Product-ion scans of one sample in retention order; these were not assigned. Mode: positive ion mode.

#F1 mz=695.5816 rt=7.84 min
strong (>30%): 207.160 289.009 333.219 333.359 334.371 335.259 353.307 391.386 502.459 570.068 677.368 693.565 695.585
medium (5-30%): 253.172 280.303 329.334 331.309 331.360 332.288 333.323 386.381 387.363

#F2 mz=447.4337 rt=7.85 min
strong (>30%): 134.137 157.061 191.048 205.186 219.203 222.198 225.106 229.258 238.211 323.315 329.258 333.363 372.379 373.386 377.410 389.329 390.428 445.441
medium (5-30%): 101.086 133.017 292.978 387.393

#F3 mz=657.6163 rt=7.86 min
strong (>30%): 267.193 323.271 415.283 433.306
medium (5-30%): 95.075 211.176 219.232 220.235 227.013 262.050 268.194 319.315 324.273 374.330 374.401 375.386 378.377 379.352 416.291 442.795 471.366 472.379

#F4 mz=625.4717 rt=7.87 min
strong (>30%): 565.431 625.471
medium (5-30%): 123.078 210.110 225.139 247.166 296.944 299.260 309.273 323.963 333.360 346.293 347.278 352.290 373.336 386.371 397.061 463.419 526.266 567.538 622.554 623.575

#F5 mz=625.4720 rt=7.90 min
strong (>30%): 139.057 139.109 157.143 176.999 235.191 289.006 306.970 325.323 342.315 345.268 359.239 373.291 375.375 384.992 412.395 447.418 469.290 501.318 552.409 623.532 623.584 625.469

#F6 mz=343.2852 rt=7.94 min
strong (>30%): 87.053 118.988 129.111 135.162 151.116 153.063 158.120 166.072 166.172 167.112 170.108 183.077 184.137 223.114 241.191 250.157 251.190 257.217 283.145 285.211 299.288 343.283

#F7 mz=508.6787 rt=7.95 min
strong (>30%): 149.175 447.393 492.680 505.472 508.686
medium (5-30%): 107.117 111.078 161.095 253.160 275.239 298.159 298.231 305.257 311.243 331.295 333.294 375.382 389.162 395.252 418.375 506.447 506.488

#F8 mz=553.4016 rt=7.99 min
strong (>30%): 553.403
medium (5-30%): 99.002 119.116 167.190 219.187 237.177 240.147 263.228 267.039 304.354 333.140 342.260 405.272 419.295 486.420 490.507 499.390 522.415 534.471 550.528 550.731 551.510

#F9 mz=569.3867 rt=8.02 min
strong (>30%): 159.120 161.181 211.182 227.007 235.191 239.152 240.857 247.194 256.231 280.224 284.295 301.254 320.159 324.748 325.286 337.311 354.321 358.304 361.366 471.479 535.512 567.515

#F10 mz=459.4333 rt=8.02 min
strong (>30%): 127.065 213.200 287.299 291.301 293.950 319.945 323.284 324.967 327.289 344.277 347.335 376.250 378.098 396.385 401.415 403.435 410.675 443.474 447.145 457.411 457.469 457.537

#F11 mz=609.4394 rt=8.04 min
strong (>30%): 609.432
medium (5-30%): 143.123 155.052 237.173 301.257 307.239 311.173 325.366 394.944 407.314 466.952 491.548 504.358 531.503 551.422 578.403 591.422 592.440 593.438 606.543 607.438 607.522

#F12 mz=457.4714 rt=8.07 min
strong (>30%): 341.281 457.470
medium (5-30%): 107.072 113.044 125.130 130.090 162.138 166.144 187.104 203.166 221.174 245.120 305.292 308.241 361.297 373.391 383.298 383.392 387.295 393.422 401.294 428.804

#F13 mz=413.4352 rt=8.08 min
strong (>30%): 413.432
medium (5-30%): 102.077 111.151 114.115 121.130 123.152 135.151 151.141 153.093 154.126 158.175 167.118 192.147 213.069 227.145 228.181 291.301 314.938 349.303 357.306 365.327 396.877

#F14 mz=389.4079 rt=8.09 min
strong (>30%): 115.031 123.112 129.165 136.108 149.097 150.134 191.084 195.096 215.193 217.098 263.231 277.200 291.223 331.255 334.931 343.290 344.281 345.327 348.293 361.297 373.326 387.297

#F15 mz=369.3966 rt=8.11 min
strong (>30%): 121.134 163.097 172.110 175.192 327.055 369.393
medium (5-30%): 115.108 119.110 127.148 137.125 145.042 159.113 159.186 164.966 193.176 223.059 233.163 242.224 253.163 300.228 340.286 351.263

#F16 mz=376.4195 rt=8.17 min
strong (>30%): 105.100 106.092 107.113 134.135 154.090 163.133 170.126 172.001 173.203 182.168 204.231 213.104 217.218 260.246 299.226 306.148 307.229 311.310 313.178 320.280 333.203 350.193

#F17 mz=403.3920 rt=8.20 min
strong (>30%): 123.111 125.163 149.172 165.094 174.137 184.167 187.109 193.136 200.091 201.072 204.206 205.180 230.125 237.198 248.224 314.246 322.146 348.385 363.390 383.018 391.376 401.354

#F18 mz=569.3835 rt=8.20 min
strong (>30%): 354.331 569.381
medium (5-30%): 139.144 212.178 212.210 217.109 218.272 238.183 253.210 266.223 270.112 301.302 315.153 325.226 347.246 379.241 401.358 406.350 430.356 469.517 484.517 567.516

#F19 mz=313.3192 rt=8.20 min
strong (>30%): 99.068 127.071 272.183
medium (5-30%): 73.921 109.133 120.124 123.125 128.073 131.120 139.043 157.128 161.171 163.140 167.151 168.996 179.065 201.165 209.099 213.203 233.223 296.364 303.257

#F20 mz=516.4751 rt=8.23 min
strong (>30%): 248.192 266.214 335.331 376.409 516.469
medium (5-30%): 95.108 128.993 132.123 138.094 181.098 195.152 223.169 267.228 303.275 345.284 347.320 357.314 407.346 456.427 457.433 472.547 514.447

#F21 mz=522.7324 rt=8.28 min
strong (>30%): 95.108 123.077 197.137 218.134 225.135 235.186 335.369 337.271 339.255 347.287 377.015 381.088 422.853 423.385 449.340 460.518 471.540 481.494 520.450 520.498 520.536 522.738

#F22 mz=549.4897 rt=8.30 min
strong (>30%): 173.177 269.210 303.282 377.292 547.551 549.482
medium (5-30%): 193.136 209.128 225.133 238.176 239.179 250.239 265.142 291.726 305.229 313.216 325.283 349.174 363.348 459.524 486.205 508.685

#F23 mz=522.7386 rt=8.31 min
strong (>30%): 121.095 121.134 133.106 137.167 197.196 206.208 207.180 211.162 251.165 263.189 287.276 305.264 334.363 398.393 428.405 428.450 454.418 495.537 522.743
medium (5-30%): 131.116 225.136 376.428

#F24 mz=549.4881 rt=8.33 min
strong (>30%): 239.167 251.184 258.212 283.178 292.301 299.305 308.248 339.816 345.368 378.327 388.334 392.377 434.387 437.327 476.358 489.450 528.538 546.540 546.995 547.503 547.589 549.491

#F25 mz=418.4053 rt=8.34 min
strong (>30%): 123.152 137.134 149.063 161.176 163.067 171.109 177.168 205.927 219.273 222.177 234.139 304.236 305.215 313.303 325.340 331.317 347.264 358.994 366.420 403.223 415.428 416.404

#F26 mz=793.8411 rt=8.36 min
strong (>30%): 184.121 206.201 222.237 250.243
medium (5-30%): 131.118 153.092 239.201 266.245 267.329 271.206 310.289 333.280 365.293 383.458 403.446 407.282 408.033 408.429 411.312 446.387 459.451 545.019

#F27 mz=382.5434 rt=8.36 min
strong (>30%): 154.090 280.301 295.269 313.281 331.307
medium (5-30%): 62.090 97.053 140.101 149.177 155.141 163.186 175.087 221.238 223.264 291.967 308.357 325.078 332.310 334.356 335.292 343.325 363.295

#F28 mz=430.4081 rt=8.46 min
strong (>30%): 318.254 430.407
medium (5-30%): 97.125 107.114 109.098 109.127 113.983 167.119 178.153 202.206 221.220 244.171 259.088 299.270 319.253 319.314 331.309 339.321 340.326 363.374 372.461 391.333

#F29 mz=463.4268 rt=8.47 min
strong (>30%): 119.121 159.162 161.171 162.138 168.135 171.137 187.159 280.318 297.294 351.272 384.359 417.492 445.461 461.378 461.399 461.477 463.427
medium (5-30%): 178.150 205.180 277.241 401.404 460.723

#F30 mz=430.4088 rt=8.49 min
strong (>30%): 202.180 237.204 318.250 430.410
medium (5-30%): 97.129 113.105 123.074 197.168 201.086 207.140 218.225 223.178 248.187 251.112 267.283 310.257 339.291 368.419 369.298 371.390 372.396 403.398

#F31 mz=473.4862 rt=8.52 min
strong (>30%): 95.108 133.120 178.147 416.455 417.431 473.484
medium (5-30%): 123.156 149.138 185.179 189.091 207.198 233.105 235.194 237.174 246.156 361.320 363.272 389.402 401.290 435.475 457.529 471.444

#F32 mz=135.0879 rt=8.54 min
strong (>30%): 98.964 106.093 116.958 119.086 119.106 120.111 121.118 122.111 122.140
medium (5-30%): 91.079

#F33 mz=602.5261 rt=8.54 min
strong (>30%): 521.526 602.527
medium (5-30%): 124.086 133.129 159.155 177.135 185.181 191.194 199.084 237.213 267.244 274.222 317.267 330.292 361.359 381.286 409.382 521.587 528.666 542.491 543.496 543.532

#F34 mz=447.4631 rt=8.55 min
strong (>30%): 105.098 147.169 153.088 187.156 189.135 226.156 261.223 271.225 276.264 277.251 295.300 295.721 307.302 325.262 331.277 375.787 387.362 392.389 445.317 445.353 445.404 447.468

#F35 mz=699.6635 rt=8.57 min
strong (>30%): 699.669
medium (5-30%): 115.106 117.120 178.147 186.174 193.156 215.198 227.016 262.260 274.226 283.872 295.187 331.309 335.358 336.302 345.076 348.229 348.345 409.462 476.445 565.591 697.638

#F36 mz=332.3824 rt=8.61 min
strong (>30%): 109.129 115.992 119.114 131.116 133.095 135.148 153.105 165.040 177.134 183.110 188.186 196.149 205.234 216.154 223.220 229.189 236.053 236.157 251.238 271.238 296.971 332.379

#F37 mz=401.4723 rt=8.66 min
strong (>30%): 109.130
medium (5-30%): 95.112 97.124 110.136 118.108 163.191 170.079 176.131 185.081 187.164 199.112 203.195 223.190 248.096 249.110 260.217 282.184 287.229 313.287 345.346 365.339 385.335

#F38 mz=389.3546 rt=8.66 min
strong (>30%): 95.109 99.107 123.145 179.188 181.178 205.137 205.200 219.123 227.004 231.131 231.231 237.164 257.032 273.229 277.118 283.202 288.245 296.906 347.316 347.353 373.341 387.342

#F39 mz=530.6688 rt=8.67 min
strong (>30%): 119.116 123.156 125.059 176.166 177.137 185.129 205.217 220.114 223.151 228.229 235.173 249.106 254.276 275.233 325.843 349.304 443.461 444.526 463.385 527.483 527.547 530.671

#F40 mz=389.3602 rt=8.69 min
strong (>30%): 109.135 135.098 136.966 149.063 150.066 159.088 175.161 179.203 194.167 247.162 272.242 276.221 277.164 293.196 301.254 304.962 322.221 332.383 333.265 333.389 359.386 387.336

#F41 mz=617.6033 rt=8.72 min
strong (>30%): 123.074 133.122 163.191 193.136 215.172 251.209 260.002 274.223 277.249 293.237 306.225 308.189 311.212 337.274 405.427 431.426 560.473 585.050 614.519 614.733 615.505 615.616

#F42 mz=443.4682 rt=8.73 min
strong (>30%): 109.129 137.099 165.129 195.161 199.208 441.474 441.534 443.467
medium (5-30%): 121.137 123.149 131.102 163.199 171.013 181.015 231.049 299.243 319.397 332.357 334.254 373.414 388.424 389.414

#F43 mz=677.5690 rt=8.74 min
strong (>30%): 128.118 137.088 157.126 163.194 175.168 212.953 249.307 256.244 259.200 279.223 291.206 366.271 373.376 405.019 405.420 423.307 435.333 573.543 616.654 675.601 675.621 677.577

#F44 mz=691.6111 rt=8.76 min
strong (>30%): 358.407 689.653 691.603
medium (5-30%): 111.120 111.143 187.194 203.126 219.235 227.015 259.184 280.311 289.013 314.380 344.230 361.336 383.291 416.439 420.429 448.391 450.920 633.614 689.704

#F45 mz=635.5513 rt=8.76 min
strong (>30%): 227.014 487.177 575.496 635.550
medium (5-30%): 151.187 177.134 269.173 295.009 296.015 329.226 337.380 347.394 385.437 424.922 447.507 463.355 501.215 535.424 605.558 632.567 632.706 633.594

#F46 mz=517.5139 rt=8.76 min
strong (>30%): 75.968 165.111 165.140 181.141 207.160 211.118 224.047 227.193 252.195 261.174 276.270 279.233 291.196 361.257 415.465 417.322 448.463 449.391 479.390 515.382 515.468 515.589

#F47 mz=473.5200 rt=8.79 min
strong (>30%): 305.174 361.252 471.395 473.524
medium (5-30%): 116.077 151.107 153.088 155.153 172.161 193.100 236.209 239.894 255.229 285.205 286.177 301.223 361.378 387.427 417.378 417.459 459.477 471.498

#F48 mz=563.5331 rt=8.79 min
strong (>30%): 107.107 124.128 227.017 240.193 261.136 263.221 291.230 291.305 293.295 293.329 336.262 353.284 367.346 403.410 464.654 483.501 495.377 497.519 504.494 561.512 561.567 561.606

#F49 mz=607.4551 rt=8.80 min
strong (>30%): 607.456
medium (5-30%): 207.183 238.180 306.207 391.396 448.417 500.610 511.706 547.420 575.423 604.543 604.658 605.669
weak (<5%): 107.109 141.092 159.014 249.154 363.284 520.410 532.403 543.515 578.377

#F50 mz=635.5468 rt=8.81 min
strong (>30%): 275.242 307.238 633.588 633.651 635.551
medium (5-30%): 128.091 131.138 209.132 227.011 251.158 259.200 262.273 269.175 309.231 335.329 358.392 442.309 535.535 575.512 576.519 577.489 633.605

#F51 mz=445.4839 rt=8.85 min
strong (>30%): 443.471 445.484
medium (5-30%): 97.129 100.114 103.987 131.120 136.115 141.026 141.092 163.125 164.166 165.137 189.097 215.125 261.213 289.229 305.292 367.400 379.287 385.316 386.364 389.402

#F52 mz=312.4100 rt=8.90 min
strong (>30%): 93.092 99.063 105.096 109.129 123.110 149.027 155.054 165.124 184.118 193.067 199.160 216.096 243.130 270.334 310.243

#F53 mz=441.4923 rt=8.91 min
strong (>30%): 109.093 149.171 151.187 181.096 191.229 287.322 441.494
medium (5-30%): 109.131 125.163 137.176 164.195 173.169 176.192 190.221 224.205 233.284 234.267 252.735 263.295 264.298 340.260 400.222

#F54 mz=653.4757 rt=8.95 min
strong (>30%): 233.151 279.156 371.290 566.436 590.585 635.442 650.575 650.623 651.590 653.466
medium (5-30%): 157.166 182.125 188.165 245.170 247.197 249.213 355.293 490.983 561.400 565.433 579.432 593.432

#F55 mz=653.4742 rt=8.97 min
strong (>30%): 207.154 224.134 262.163 279.159 357.227 423.406 483.553 565.450 566.446 567.454 568.588 621.431 650.614 651.561 653.467
medium (5-30%): 181.138 195.826 355.263 562.410 565.350 568.470 580.428

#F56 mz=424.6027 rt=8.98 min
strong (>30%): 107.115 109.129 112.041 113.037 139.148 154.094 163.184 165.168 173.177 177.171 191.241 207.186 210.136 220.164 223.110 250.207 348.296 348.322 357.284 365.331 405.472 422.370

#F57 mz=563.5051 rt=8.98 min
strong (>30%): 179.118 197.129 227.008 391.312 560.545 563.513
medium (5-30%): 178.179 189.176 191.158 191.235 193.133 198.140 207.198 215.213 273.225 278.219 376.436 390.302 391.370 449.400 451.353 503.470

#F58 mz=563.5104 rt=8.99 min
strong (>30%): 179.113 197.134 391.318 451.349 560.608 561.563 563.505
medium (5-30%): 107.111 149.100 169.128 199.163 214.781 239.153 274.216 351.286 354.333 448.381 452.338 452.366 504.485 521.373 560.543

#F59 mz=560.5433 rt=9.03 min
strong (>30%): 197.131 558.527 560.547
medium (5-30%): 70.081 157.928 169.097 179.114 232.191 236.192 239.149 347.353 409.329 446.371 447.362 448.389 475.477 500.502 503.382 503.461 557.562 557.620 558.611

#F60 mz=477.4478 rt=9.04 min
strong (>30%): 153.095 365.289 477.448
medium (5-30%): 154.100 155.151 167.159 171.111 181.130 193.103 253.135 267.185 365.168 366.214 366.293 401.019 417.416 425.316 434.524 459.460 475.414 475.504 475.514

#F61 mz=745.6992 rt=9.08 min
strong (>30%): 147.104 175.179 184.121 273.275 289.229 319.305 324.214 336.087 387.403 404.286 421.340 463.435 477.445 511.558 625.509 625.643 635.660 685.662 700.654 743.644 743.739 745.708

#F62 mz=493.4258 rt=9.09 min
strong (>30%): 72.066 109.125 111.103 116.080 123.151 137.169 139.116 165.140 180.153 218.255 235.151 264.304 307.243 313.343 337.260 380.327 404.026 425.087 445.530 490.538 491.453 491.546

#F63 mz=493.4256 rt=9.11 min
strong (>30%): 109.123 115.104 123.143 125.025 149.134 181.205 202.157 209.171 219.161 235.162 261.248 275.235 295.303 337.260 403.470 427.388 433.321 490.529 491.397 491.501 491.534 493.426

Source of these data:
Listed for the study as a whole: Acropora, Porites
MS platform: maXis
Study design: Coral holobionts on remote reef islands were sampled along transects across the interface with competing algae or other corals. Samples A to E run from coral, through the interaction zone, into the competitor. The study tests how self versus non-self interactions change the coral metabolome.
Preparation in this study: Tissue discs extracted in 70% methanol/30% water; Bruker maXis qTOF, water-acetonitrile gradient with 0.1% formic acid, 0.5 ml/min, positive mode data-dependent MS/MS.
Run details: material: coral or algae tissue disc; transect sample: D; method: maXis qTOF positive mode; setting: Malden island; extract: 70% methanol
Study: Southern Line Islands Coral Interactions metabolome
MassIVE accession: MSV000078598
